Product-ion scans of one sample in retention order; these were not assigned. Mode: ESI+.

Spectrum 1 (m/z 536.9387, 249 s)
263.144[999]
226.160[502]
129.110[393]
217.138[341]
245.134[309]
240.139[280]
169.140[222]
389.195[218]
136.082[173]
264.150[170]
306.219[165]
326.174[164]
197.136[158]
120.089[156]
361.219[143]
371.189[117]
195.120[96]
376.169[95]

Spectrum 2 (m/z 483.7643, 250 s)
263.143[999]
296.201[763]
169.139[714]
197.133[627]
360.195[410]
395.269[308]
310.146[271]
292.135[239]
409.211[232]
381.216[221]
264.143[185]
367.271[180]
297.203[175]
361.196[129]
393.251[125]
294.182[113]
185.096[110]
396.271[106]

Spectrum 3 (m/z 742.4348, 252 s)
211.150[999]
441.309[615]
183.155[556]
324.231[528]
231.174[319]
284.142[304]
155.087[270]
484.294[263]
512.287[261]
302.153[260]
245.132[251]
399.204[235]
217.138[213]
442.310[190]
189.091[173]
371.212[167]
212.152[140]
370.213[140]

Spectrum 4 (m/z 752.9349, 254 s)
360.194[999]
263.143[593]
361.197[207]
264.148[83]
308.201[73]
211.149[70]
362.200[46]
183.156[39]
197.134[38]
409.243[37]
638.352[37]
195.120[34]
296.201[28]
169.138[26]
537.310[25]
230.120[24]
620.342[22]
459.258[22]

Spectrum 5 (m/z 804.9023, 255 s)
263.143[999]
360.191[192]
389.192[145]
226.158[144]
264.147[136]
129.110[77]
240.138[72]
209.099[58]
166.091[56]
326.174[56]
217.140[55]
633.330[50]
371.184[48]
361.199[46]
489.236[46]
245.130[46]
374.173[45]
169.139[43]

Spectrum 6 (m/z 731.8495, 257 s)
263.143[999]
226.160[360]
217.138[221]
264.146[166]
340.136[107]
209.097[90]
166.091[77]
389.221[66]
169.137[63]
326.174[62]
714.379[59]
245.127[58]
129.109[53]
227.163[45]
374.175[44]
409.214[44]
120.089[41]
341.140[41]

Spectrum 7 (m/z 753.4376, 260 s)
360.194[999]
263.143[493]
361.197[190]
264.147[78]
211.149[54]
638.351[48]
308.202[44]
362.202[37]
751.439[35]
195.118[31]
409.242[30]
197.134[29]
537.304[24]
183.154[23]
424.754[19]
650.383[19]
169.140[17]
296.199[17]

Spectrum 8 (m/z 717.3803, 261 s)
245.119[999]
409.212[772]
583.326[373]
381.216[363]
508.277[325]
310.144[301]
455.267[271]
169.140[225]
480.283[222]
342.184[214]
189.093[175]
410.216[169]
584.328[159]
292.132[155]
246.122[151]
360.194[143]
382.215[135]
427.273[106]

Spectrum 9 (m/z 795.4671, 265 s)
280.170[999]
231.175[964]
211.150[849]
393.250[819]
199.113[669]
326.176[590]
308.164[577]
209.097[531]
183.154[527]
324.230[440]
441.305[423]
227.105[404]
478.266[401]
421.242[351]
439.254[326]
169.140[302]
552.323[297]
197.132[250]

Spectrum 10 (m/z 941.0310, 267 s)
292.133[999]
421.173[924]
136.083[454]
181.102[397]
441.309[343]
231.176[234]
211.150[230]
275.106[191]
169.139[181]
197.134[174]
258.110[154]
310.215[153]
183.155[149]
293.136[148]
730.378[145]
422.176[143]
324.232[139]
617.292[115]

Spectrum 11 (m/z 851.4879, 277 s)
437.205[999]
409.210[565]
338.138[508]
169.140[470]
231.175[445]
211.150[305]
441.308[246]
550.288[207]
438.207[199]
183.156[178]
324.232[137]
197.134[114]
410.217[101]
339.142[93]
607.307[80]
461.272[77]
517.814[70]
510.806[67]

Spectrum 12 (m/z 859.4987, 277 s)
437.205[999]
409.212[517]
231.176[450]
169.140[429]
338.138[417]
211.151[307]
441.310[280]
550.289[217]
183.156[209]
324.233[174]
438.209[169]
197.134[135]
607.312[116]
410.215[98]
442.313[92]
551.292[81]
461.273[78]
517.813[74]

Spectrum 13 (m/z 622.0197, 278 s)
540.008[999]
477.989[406]
475.992[270]
558.015[265]
413.979[216]
393.973[167]
351.961[108]
541.008[108]
455.984[103]
415.968[100]
267.951[95]
331.959[90]
311.953[83]
289.954[72]
290.936[72]
457.996[71]
353.954[70]

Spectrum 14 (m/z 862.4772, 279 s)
437.204[999]
231.176[542]
409.210[522]
338.137[491]
169.140[459]
211.150[320]
441.308[294]
550.288[262]
438.207[253]
183.155[207]
324.231[141]
410.214[128]
607.307[118]
197.133[105]
339.141[87]
551.289[85]
442.309[82]
232.179[71]

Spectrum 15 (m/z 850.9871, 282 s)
437.204[999]
231.175[498]
338.137[486]
409.209[478]
169.140[401]
211.151[302]
441.307[245]
183.155[191]
438.207[189]
550.286[181]
324.232[142]
339.140[117]
461.271[108]
607.308[108]
410.214[107]
442.313[100]
517.815[92]
615.872[90]

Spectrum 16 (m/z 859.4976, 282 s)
437.203[999]
409.211[462]
231.175[449]
169.139[379]
338.137[372]
211.150[301]
441.308[298]
550.286[275]
438.206[257]
324.230[196]
183.155[172]
410.211[110]
442.314[90]
551.296[89]
607.306[81]
197.134[79]
517.811[78]
339.142[77]

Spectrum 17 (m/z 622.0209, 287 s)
622.030[999]
540.005[166]
477.989[79]
455.986[63]
393.971[63]
475.992[50]
558.013[50]
351.965[31]
331.960[29]
415.973[27]
457.980[22]
269.943[22]
289.949[22]
413.978[21]
247.933[19]
290.932[18]
267.944[17]
245.942[17]

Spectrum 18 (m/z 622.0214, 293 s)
622.029[999]
540.005[165]
477.987[72]
393.974[52]
558.014[48]
475.994[46]
455.988[42]
331.958[37]
415.974[36]
413.977[28]
289.952[26]
541.002[19]
559.015[17]
329.962[16]
274.940[16]
309.957[15]
269.940[13]
351.966[13]

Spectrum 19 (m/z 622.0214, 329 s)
622.027[999]
540.005[158]
477.988[59]
558.012[55]
393.966[53]
475.993[48]
455.987[32]
415.973[28]
331.956[26]
289.948[26]
413.976[24]
269.939[20]
373.969[18]
351.965[17]
311.950[17]
267.940[16]
329.962[15]
274.935[15]

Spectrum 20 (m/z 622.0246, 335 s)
622.031[999]
540.007[204]
558.016[77]
477.987[74]
475.992[63]
393.973[42]
455.989[40]
331.956[39]
541.010[29]
413.982[29]
289.948[25]
351.960[25]
415.974[22]
269.942[19]
291.938[18]
267.947[17]
309.949[16]
395.971[16]

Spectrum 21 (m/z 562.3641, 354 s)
362.270[999]
363.274[234]
219.178[171]
562.367[128]
102.100[54]
123.122[53]
306.207[51]
266.182[50]
388.287[46]
220.182[27]

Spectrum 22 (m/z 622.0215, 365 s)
622.029[999]
540.004[178]
477.990[89]
393.971[46]
558.017[45]
331.964[39]
413.972[34]
475.993[32]
455.987[32]
415.974[29]
289.949[28]
351.963[25]
269.942[24]
290.932[22]
287.954[21]
267.944[20]
333.954[19]
373.965[18]

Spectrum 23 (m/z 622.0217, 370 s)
622.030[999]
540.006[152]
477.990[59]
558.017[53]
393.973[51]
475.993[49]
455.989[35]
331.955[32]
415.974[30]
351.961[30]
413.977[30]
541.012[24]
457.982[19]
287.955[18]
289.948[17]
290.931[15]
125.997[14]
478.982[13]

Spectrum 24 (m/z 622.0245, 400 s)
622.032[999]
540.008[206]
477.989[64]
558.018[60]
393.973[50]
455.988[44]
475.988[39]
331.957[30]
351.959[29]
289.945[26]
413.976[25]
415.974[23]
541.009[22]
269.943[18]
125.999[18]
290.933[15]
309.959[15]
373.967[14]

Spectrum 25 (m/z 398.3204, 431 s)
352.324[999]
184.139[323]
353.327[241]
398.326[144]
138.133[127]
98.068[85]
212.132[62]
128.079[41]
156.071[41]
166.129[37]
284.263[34]
230.145[30]
185.140[29]

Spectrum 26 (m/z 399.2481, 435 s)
352.324[999]
184.138[288]
353.326[236]
138.135[160]
98.067[63]
166.128[54]
212.132[45]
230.144[44]
128.078[42]
156.072[36]
354.334[36]
185.142[27]
284.268[20]
144.072[20]
139.136[20]
199.078[15]
145.057[14]

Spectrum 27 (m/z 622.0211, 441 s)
622.029[999]
540.005[140]
477.988[75]
393.973[72]
558.017[58]
475.993[43]
331.957[39]
415.977[33]
455.986[29]
289.950[23]
351.960[23]
541.006[21]
269.942[19]
287.954[19]
201.117[17]
457.991[17]
245.939[16]
274.935[15]

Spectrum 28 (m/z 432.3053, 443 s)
386.307[999]
218.122[442]
387.310[271]
172.118[140]
200.112[105]
219.126[57]
246.119[52]
201.113[32]
264.124[30]
388.316[30]

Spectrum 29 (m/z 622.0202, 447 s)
540.007[999]
477.988[362]
393.970[305]
475.995[235]
558.015[234]
413.981[182]
455.991[149]
269.943[140]
331.958[134]
415.974[133]
289.945[132]
351.966[130]
541.002[103]
291.938[96]
287.949[85]
290.933[79]
478.978[71]
349.965[68]

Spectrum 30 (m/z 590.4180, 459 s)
291.235[999]
247.210[907]
248.216[280]
121.073[181]
292.238[139]
147.087[135]
133.093[110]
165.095[98]
177.118[80]
209.120[68]
135.088[51]
273.225[47]
221.151[43]

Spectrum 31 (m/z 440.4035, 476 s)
340.323[999]
283.266[575]
341.325[199]
440.409[198]
284.269[138]
300.292[129]
102.098[61]
301.297[26]
342.329[23]
384.344[17]
366.332[15]
123.126[12]
285.275[10]

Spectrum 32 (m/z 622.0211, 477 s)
622.027[999]
540.004[172]
477.987[64]
393.970[63]
558.014[58]
413.977[43]
475.993[35]
455.987[34]
269.943[29]
331.956[24]
415.972[24]
321.240[21]
541.001[20]
289.948[19]
274.932[17]
287.950[17]
351.958[15]
478.979[15]

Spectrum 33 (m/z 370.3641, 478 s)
142.166[999]
370.368[415]
202.185[248]
100.120[233]
143.170[97]
119.096[87]
204.094[71]
203.189[66]
220.131[56]
219.125[54]

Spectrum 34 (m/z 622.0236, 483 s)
622.027[999]
540.004[205]
297.241[83]
477.986[79]
393.969[59]
475.990[53]
558.013[47]
455.983[43]
415.976[40]
351.962[32]
290.930[27]
349.181[27]
247.935[26]
413.978[26]
289.946[25]
331.958[23]
349.960[22]
541.004[22]

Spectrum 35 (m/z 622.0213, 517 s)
622.030[999]
540.005[195]
477.988[82]
558.017[69]
393.968[52]
413.978[46]
331.954[42]
475.999[41]
351.965[29]
541.014[27]
269.936[24]
455.989[23]
288.933[23]
373.964[23]
290.936[20]
415.972[20]
289.940[18]
457.979[16]

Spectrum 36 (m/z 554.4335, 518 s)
340.324[999]
283.266[232]
341.330[203]
123.127[53]
554.442[52]
366.339[52]

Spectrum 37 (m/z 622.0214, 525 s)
622.029[999]
540.005[168]
477.990[82]
558.015[54]
415.971[52]
393.969[48]
269.941[40]
475.993[39]
331.957[28]
267.950[24]
351.964[24]
290.934[23]
455.987[23]
413.975[19]
287.949[18]

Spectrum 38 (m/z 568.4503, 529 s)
368.354[999]
311.297[388]
369.359[263]
312.302[75]
568.458[71]
123.126[63]
394.370[61]
102.099[54]
370.359[28]
328.323[25]
395.372[13]
128.115[13]
450.431[13]

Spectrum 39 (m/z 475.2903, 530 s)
307.112[999]
251.051[866]
363.174[694]
308.116[169]
252.052[165]
364.177[125]

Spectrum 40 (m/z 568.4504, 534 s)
368.354[999]
311.297[315]
369.358[217]
568.456[86]
394.369[65]
312.301[64]
123.125[49]
102.099[42]
370.359[33]
328.323[32]
395.371[16]

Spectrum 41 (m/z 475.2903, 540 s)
307.111[999]
251.050[854]
363.172[639]
308.116[155]
364.174[132]
252.054[114]
147.124[23]
365.178[17]
309.119[16]
419.229[15]
253.054[10]

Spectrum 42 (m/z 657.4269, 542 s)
259.174[999]
267.127[980]
323.189[900]
415.176[270]
260.176[201]
324.193[153]
268.130[146]
527.301[146]
163.117[146]
471.238[139]
203.113[135]
219.178[121]
149.067[58]
528.301[51]
416.179[48]
379.252[46]
433.192[44]
107.056[43]

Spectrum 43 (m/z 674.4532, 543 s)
323.189[999]
267.127[859]
259.172[433]
415.175[309]
433.188[253]
324.194[207]
527.300[204]
471.241[177]
268.130[133]
260.174[124]
535.466[123]
219.179[119]
379.252[83]
434.191[82]
163.118[81]
416.179[61]
472.248[58]
489.243[49]

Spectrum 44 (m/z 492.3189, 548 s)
363.172[999]
307.111[709]
251.050[370]
364.176[197]
419.232[126]
308.117[93]
252.056[39]
420.237[34]
365.180[26]
381.182[14]

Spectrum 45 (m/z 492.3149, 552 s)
363.173[999]
307.113[646]
251.051[414]
364.178[176]
419.235[137]
308.116[109]
252.051[37]
420.236[33]

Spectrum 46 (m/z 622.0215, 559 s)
622.029[999]
540.004[179]
477.987[91]
558.017[73]
331.958[66]
393.971[65]
475.998[39]
415.972[37]
455.987[34]
413.976[26]
289.944[24]
287.951[23]
373.968[22]
541.019[22]

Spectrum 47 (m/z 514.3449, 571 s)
385.204[999]
329.141[961]
325.181[671]
367.191[671]
161.102[613]
311.130[587]
269.122[552]
386.205[387]
441.263[308]
277.185[308]
273.077[282]
330.142[198]
203.112[187]
381.244[187]
255.067[174]
363.171[160]
326.185[147]
312.131[134]

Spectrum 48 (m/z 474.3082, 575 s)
362.190[999]
306.128[725]
250.066[399]
363.187[252]
307.124[141]
251.057[95]
418.249[89]
419.242[45]
364.187[38]
308.117[26]
174.036[20]
147.125[13]

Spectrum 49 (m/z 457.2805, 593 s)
401.224[999]
345.163[734]
289.104[264]
402.229[257]
346.165[119]
233.158[57]
403.234[48]
290.107[47]
234.164[29]

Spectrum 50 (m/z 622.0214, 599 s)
622.029[999]
540.008[213]
477.990[62]
475.992[62]
393.973[47]
558.013[42]
413.978[31]
455.988[28]
540.999[27]
331.958[24]
559.013[23]
289.951[23]
373.965[20]
415.972[19]
287.950[18]

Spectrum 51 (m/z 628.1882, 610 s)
355.071[999]
223.068[426]
285.013[362]
299.064[353]
356.071[286]
225.048[261]
281.054[253]
267.002[208]
359.030[198]
357.068[197]
341.019[144]
219.178[138]
300.066[122]
275.167[122]
286.013[97]
219.107[96]
207.036[92]
224.069[89]

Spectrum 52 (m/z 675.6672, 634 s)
338.343[999]
321.317[312]
339.347[221]
303.306[183]
114.100[72]
135.125[64]
149.140[63]
322.323[54]
97.109[53]
535.472[53]
254.252[48]
282.285[45]
121.109[44]
304.312[40]
163.155[39]
184.173[39]
111.119[39]
139.118[37]

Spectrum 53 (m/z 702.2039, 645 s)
355.072[999]
299.065[410]
223.069[381]
359.030[357]
285.013[295]
281.055[292]
356.072[276]
341.020[225]
225.049[196]
357.069[170]
267.003[167]
429.090[115]
300.066[108]
360.031[95]
207.038[91]
371.103[89]
286.012[78]
361.028[69]

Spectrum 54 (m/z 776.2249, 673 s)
355.071[999]
299.064[370]
356.071[313]
359.029[311]
223.069[245]
281.054[243]
285.013[202]
341.019[197]
357.069[172]
429.087[153]
371.102[127]
267.002[117]
225.048[114]
300.065[98]
360.030[77]
286.014[57]
342.021[55]
207.037[53]

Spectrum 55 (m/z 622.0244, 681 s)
622.026[999]
540.004[170]
477.983[84]
393.970[61]
558.016[58]
335.220[53]
331.958[37]
541.001[36]
455.986[36]
413.976[35]
475.995[33]
415.972[32]
351.963[28]
227.205[27]

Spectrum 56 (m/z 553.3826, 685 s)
313.183[999]
314.188[193]
553.389[108]
263.203[61]
315.184[48]
312.174[27]

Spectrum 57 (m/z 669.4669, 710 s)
474.315[999]
530.374[796]
586.437[329]
475.315[308]
531.380[259]
418.248[247]
587.442[120]
362.189[76]
419.254[69]
588.444[45]

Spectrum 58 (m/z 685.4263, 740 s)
685.434[999]
496.264[51]

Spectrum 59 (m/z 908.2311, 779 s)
355.070[999]
299.067[313]
356.071[294]
359.030[258]
223.068[240]
281.055[238]
285.013[235]
429.090[185]
371.102[175]
341.021[164]
357.072[149]
267.003[121]
225.049[108]
207.038[88]
282.055[81]
300.068[79]
360.030[69]
297.086[69]

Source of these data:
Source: Xanthomonas retroflexus and Paenibacillus amylolyticus
Instrument: microTOF LC
Preparation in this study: Agar plugs extracted with methanol, butanol and ethyl acetate, pooled, dried and redissolved in 20% methanol. Kinetex C18 column, water/acetonitrile with formic acid gradient, micrOTOF-Q II, positive ESI, data-dependent MS/MS.
Medium: 50% tryptic soy agar
Treatment: co-culture interaction zone
Extract: pooled methanol, butanol and ethyl acetate
Time: 24 h
Title: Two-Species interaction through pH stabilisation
